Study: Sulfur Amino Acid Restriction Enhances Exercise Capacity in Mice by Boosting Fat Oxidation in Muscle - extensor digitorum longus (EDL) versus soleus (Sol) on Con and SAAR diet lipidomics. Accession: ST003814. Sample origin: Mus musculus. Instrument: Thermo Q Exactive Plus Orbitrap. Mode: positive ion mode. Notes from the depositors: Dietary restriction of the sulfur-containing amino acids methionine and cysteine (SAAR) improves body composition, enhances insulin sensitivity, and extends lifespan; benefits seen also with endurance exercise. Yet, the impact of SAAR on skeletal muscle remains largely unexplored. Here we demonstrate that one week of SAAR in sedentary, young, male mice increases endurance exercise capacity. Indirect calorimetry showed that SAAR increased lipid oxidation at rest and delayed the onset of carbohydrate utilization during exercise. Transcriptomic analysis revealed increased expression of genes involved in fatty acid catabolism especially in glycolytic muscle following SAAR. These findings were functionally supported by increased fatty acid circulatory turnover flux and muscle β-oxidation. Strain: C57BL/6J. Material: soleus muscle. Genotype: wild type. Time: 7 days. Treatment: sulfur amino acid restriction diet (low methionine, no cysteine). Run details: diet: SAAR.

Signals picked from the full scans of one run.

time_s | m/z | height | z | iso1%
453 | 309.326 | 1.2e6 | - | -
453 | 263.200 | 1.1e6 | - | -
453 | 425.325 | 1.1e6 | - | -
453 | 362.268 | 9.8e5 | - | -
453 | 335.258 | 8.1e5 | - | -
453 | 461.288 | 7.4e5 | - | -
453 | 528.389 | 4.9e5 | - | -
453 | 738.390 | 4.1e5 | - | -
453 | 321.263 | 4.1e5 | - | -
453 | 407.277 | 3.8e5 | - | -
454 | 326.377 | 3.0e6 | 1 | 25
454 | 446.326 | 1.7e6 | 1 | 31
454 | 327.158 | 1.6e6 | 1 | 21
454 | 528.410 | 9.8e5 | - | -
454 | 307.094 | 7.6e5 | - | -
454 | 363.250 | 6.1e5 | - | -
454 | 342.300 | 6.0e5 | - | -
454 | 288.253 | 5.8e5 | - | -
454 | 295.310 | 5.5e5 | - | -
454 | 344.185 | 5.4e5 | - | -
454 | 436.239 | 4.8e5 | - | -
454 | 447.307 | 4.4e5 | - | -
454 | 419.242 | 3.3e5 | - | -
454 | 375.213 | 3.2e5 | - | -
456 | 466.258 | 3.0e6 | 1 | 36
456 | 325.273 | 2.2e6 | 1 | 21
456 | 282.279 | 1.2e6 | - | -
456 | 348.238 | 1.2e6 | - | -
456 | 347.255 | 6.4e5 | - | -
456 | 343.224 | 5.9e5 | - | -
456 | 300.289 | 5.7e5 | - | -
456 | 325.179 | 5.6e5 | - | -
456 | 296.193 | 4.1e5 | - | -
456 | 370.331 | 4.0e5 | - | -
456 | 422.224 | 3.4e5 | - | -
456 | 360.274 | 3.4e5 | - | -
456 | 898.609 | 3.4e5 | - | -
456 | 419.276 | 3.4e5 | - | -
457 | 424.378 | 7.1e5 | - | -
457 | 397.294 | 5.4e5 | - | -
457 | 420.308 | 4.8e5 | - | -
457 | 423.273 | 3.4e5 | - | -
457 | 382.331 | 3.4e5 | - | -
459 | 484.384 | 1.0e6 | 1 | 27
459 | 259.205 | 6.7e5 | - | -
459 | 251.237 | 6.7e5 | - | -
459 | 854.582 | 5.7e5 | - | -
459 | 436.378 | 3.8e5 | - | -
459 | 433.292 | 3.6e5 | - | -
459 | 293.210 | 3.4e5 | - | -
459 | 303.159 | 3.3e5 | - | -
459 | 421.293 | 3.2e5 | - | -
460 | 576.410 | 3.2e6 | 1 | 29
460 | 277.216 | 1.4e6 | - | -
460 | 298.346 | 1.3e6 | - | -
460 | 272.222 | 1.3e6 | - | -
460 | 393.299 | 5.2e5 | - | -
460 | 388.305 | 3.3e5 | - | -
461 | 442.258 | 2.9e6 | 1 | 34
461 | 371.326 | 2.8e6 | 1 | 20
461 | 388.211 | 1.5e6 | - | -
461 | 498.400 | 1.2e6 | 1 | 25
461 | 707.282 | 1.1e6 | 1 | 45
461 | 343.154 | 1.0e6 | - | -
461 | 810.556 | 9.2e5 | 1 | 49
461 | 381.109 | 6.7e5 | - | -
461 | 410.362 | 6.4e5 | - | -
461 | 468.308 | 6.0e5 | - | -
461 | 268.263 | 5.2e5 | - | -
461 | 346.258 | 3.8e5 | - | -
461 | 540.425 | 3.2e5 | - | -
463 | 532.384 | 2.7e6 | 1 | 25
463 | 440.357 | 1.3e6 | 1 | 19
463 | 386.326 | 1.2e6 | - | -
463 | 428.336 | 1.1e6 | - | -
463 | 366.336 | 6.8e5 | - | -
463 | 416.243 | 5.7e5 | - | -
463 | 512.394 | 4.7e5 | - | -
463 | 526.410 | 4.6e5 | - | -
463 | 427.268 | 3.8e5 | - | -
463 | 674.504 | 3.5e5 | - | -
464 | 766.530 | 1.7e6 | 1 | 43
464 | 275.200 | 1.3e6 | 1 | 20
464 | 360.237 | 1.0e6 | - | -
464 | 319.262 | 9.0e5 | - | -
464 | 257.190 | 8.6e5 | - | -
464 | 413.229 | 7.0e5 | - | -
464 | 264.135 | 6.4e5 | - | -
464 | 542.405 | 4.8e5 | - | -
464 | 279.174 | 4.4e5 | - | -
464 | 327.195 | 3.9e5 | - | -
464 | 284.209 | 3.3e5 | - | -
466 | 270.315 | 2.4e6 | 1 | 18
466 | 360.216 | 1.5e6 | - | -
466 | 384.346 | 1.2e6 | 1 | 25
466 | 336.253 | 9.2e5 | - | -
466 | 456.368 | 7.3e5 | - | -
466 | 367.320 | 5.0e5 | - | -
466 | 630.478 | 5.0e5 | - | -
466 | 544.420 | 3.2e5 | - | -
